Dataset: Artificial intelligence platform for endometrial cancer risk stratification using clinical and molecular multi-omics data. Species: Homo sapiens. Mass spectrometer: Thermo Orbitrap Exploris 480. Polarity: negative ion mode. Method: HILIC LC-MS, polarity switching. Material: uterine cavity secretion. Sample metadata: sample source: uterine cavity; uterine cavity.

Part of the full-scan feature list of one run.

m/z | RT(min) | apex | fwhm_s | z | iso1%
134.047 | 1.01 | 4.6e6 | 12 | - | -
300.091 | 1.01 | 2.8e6 | 7 | - | -
194.997 | 1.01 | 2.6e6 | 37 | - | -
296.082 | 1.01 | 1.8e6 | 7 | - | -
535.401 | 1.01 | 1.6e6 | 6 | - | -
159.030 | 1.01 | 8.5e5 | 27 | - | -
469.331 | 1.01 | 8.4e5 | 8 | - | -
192.034 | 1.01 | 8.3e5 | 23 | - | -
330.194 | 1.01 | 7.0e5 | 14 | - | -
103.040 | 1.01 | 6.9e5 | 13 | - | -
254.623 | 1.01 | 6.4e5 | 15 | - | -
363.252 | 1.01 | 6.3e5 | 7 | - | -
304.134 | 1.01 | 5.7e5 | 5 | - | -
429.301 | 1.02 | 4.9e6 | 9 | 1 | 32
141.017 | 1.02 | 2.9e6 | 22 | - | -
112.999 | 1.02 | 2.3e6 | 7 | - | -
201.113 | 1.02 | 2.1e6 | 11 | - | -
132.082 | 1.02 | 1.5e6 | 7 | - | -
106.041 | 1.02 | 1.2e6 | 49 | - | -
141.092 | 1.02 | 1.2e6 | 14 | - | -
119.017 | 1.02 | 1.1e6 | 21 | - | -
125.036 | 1.02 | 1.1e6 | 11 | - | -
145.014 | 1.02 | 1.1e6 | 18 | - | -
201.979 | 1.02 | 8.5e5 | 11 | - | -
371.273 | 1.02 | 7.9e5 | 5 | - | -
356.103 | 1.02 | 7.6e5 | 5 | - | -
130.015 | 1.02 | 7.5e5 | 12 | - | -
204.124 | 1.02 | 6.6e5 | 6 | - | -
290.776 | 1.02 | 6.4e5 | 22 | - | -
865.580 | 1.02 | 6.3e5 | 5 | - | -
203.083 | 1.02 | 5.8e5 | 9 | - | -
204.034 | 1.02 | 5.5e5 | 14 | - | -
197.118 | 1.02 | 4.2e5 | 7 | - | -
178.051 | 1.03 | 4.5e6 | 20 | - | -
437.304 | 1.03 | 7.9e5 | 13 | - | -
491.291 | 1.03 | 7.8e5 | 36 | - | -
144.046 | 1.03 | 7.1e5 | 13 | - | -
385.237 | 1.03 | 4.5e5 | 5 | - | -
467.315 | 1.05 | 9.6e5 | 16 | - | -
487.342 | 1.05 | 5.6e5 | 5 | - | -
